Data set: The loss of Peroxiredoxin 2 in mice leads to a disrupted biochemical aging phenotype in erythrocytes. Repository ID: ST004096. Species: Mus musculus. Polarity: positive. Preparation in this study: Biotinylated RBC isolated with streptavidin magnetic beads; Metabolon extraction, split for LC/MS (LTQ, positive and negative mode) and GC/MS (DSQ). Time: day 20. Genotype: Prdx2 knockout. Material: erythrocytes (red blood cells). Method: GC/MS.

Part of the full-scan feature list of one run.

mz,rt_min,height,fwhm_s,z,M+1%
188.2,5.37,2.8e5,1,-,-
241.1,5.39,3.3e5,1,1,22
147.1,5.41,1.6e6,1,1,14
336.2,5.41,4.7e5,1,-,-
261.2,5.41,3.8e5,1,1,25
220.6,5.41,3.7e5,2,-,-
146.3,5.41,3.4e5,1,-,-
73.0,5.42,5.2e6,1,1,10
221.2,5.42,1.5e6,1,1,26
207.1,5.42,7.5e5,3,-,-
225.1,5.42,6.2e5,1,1,26
248.2,5.42,5.5e5,1,1,25
72.2,5.42,4.2e5,2,-,-
84.2,5.44,2.8e5,2,-,-
126.1,5.45,1.1e6,2,1,6
71.1,5.45,5.5e5,2,-,-
56.1,5.45,4.9e5,2,-,-
99.2,5.45,4.2e5,2,-,-
70.1,5.45,3.8e5,2,-,-
207.1,5.55,8.1e5,5,-,-
73.0,5.56,4.0e6,1,1,9
221.1,5.56,1.9e6,1,-,-
225.1,5.56,1.4e6,1,1,19
248.2,5.56,5.9e5,1,1,21
222.2,5.56,5.7e5,1,-,-
77.0,5.56,4.8e5,2,-,-
220.1,5.56,3.9e5,1,-,-
223.2,5.56,2.8e5,1,-,-
73.0,5.63,6.3e6,1,1,8
147.1,5.63,3.0e6,1,1,16
192.2,5.63,7.6e5,1,1,24
151.0,5.63,6.7e5,1,-,-
174.1,5.63,6.0e5,1,-,-
103.1,5.63,6.0e5,1,-,-
243.1,5.63,3.1e5,1,1,27
72.1,5.63,7.8e5,1,-,-
77.0,5.63,6.0e5,2,1,12
100.0,5.63,2.9e5,1,1,15
132.9,5.63,2.8e5,1,-,-
281.1,5.64,3.2e5,2,-,-
100.1,5.70,8.5e5,1,1,9
130.1,5.74,2.8e5,2,-,-
211.1,5.79,4.2e5,1,1,9
174.2,5.81,7.7e5,1,1,16
147.1,5.99,1.0e6,2,-,-
189.2,5.99,3.3e5,2,-,-
297.1,6.18,3.5e6,2,-,-
295.9,6.18,2.1e6,2,-,-
295.2,6.18,1.4e6,1,-,-
206.3,6.18,1.0e6,2,-,-
294.3,6.18,6.8e5,1,-,-
299.1,6.19,1.8e8,1,1,24
73.0,6.19,6.4e7,1,1,8
314.1,6.19,2.4e7,1,1,25
297.6,6.19,1.3e7,1,-,-
133.0,6.19,1.2e7,1,1,18
283.1,6.19,1.1e7,1,1,23
207.1,6.19,8.7e6,1,1,21
211.0,6.19,8.6e6,1,1,16
193.0,6.19,6.4e6,1,1,19
147.1,6.19,6.4e6,1,1,19
191.0,6.19,6.0e6,1,-,-
296.5,6.19,4.7e6,1,-,-
225.1,6.19,4.2e6,1,1,19
131.1,6.19,2.8e6,1,-,-
313.0,6.19,2.5e6,1,-,-
189.1,6.19,2.3e6,1,-,-
205.2,6.19,2.3e6,1,-,-
59.1,6.19,2.1e6,1,1,11
115.0,6.19,2.1e6,1,-,-
192.1,6.19,1.9e6,1,-,-
119.0,6.19,1.8e6,1,-,-
77.0,6.19,1.7e6,1,-,-
181.0,6.19,1.7e6,1,1,23
221.1,6.19,1.5e6,1,1,22
132.0,6.19,1.5e6,1,-,-
137.0,6.19,1.4e6,1,1,9
227.1,6.19,1.3e6,1,1,17
269.1,6.19,1.2e6,1,1,22
117.0,6.19,1.2e6,1,-,-
210.2,6.19,1.2e6,1,-,-
103.0,6.19,1.2e6,1,-,-
121.0,6.19,1.1e6,1,-,-
190.1,6.19,1.1e6,1,-,-
105.0,6.19,9.1e5,1,-,-
151.1,6.19,9.0e5,1,1,18
293.8,6.19,8.8e5,1,-,-
282.0,6.19,8.6e5,1,-,-
71.1,6.19,8.2e5,1,-,-
165.0,6.19,7.4e5,1,-,-
179.1,6.19,7.0e5,1,-,-
312.0,6.19,6.9e5,1,-,-
70.1,6.19,6.0e5,1,-,-
224.1,6.19,5.8e5,1,-,-
58.1,6.19,5.7e5,1,-,-
267.1,6.19,5.3e5,1,-,-
167.1,6.19,5.3e5,1,1,15
281.2,6.19,5.3e5,1,-,-
57.0,6.19,5.3e5,1,-,-
292.9,6.19,5.0e5,1,-,-
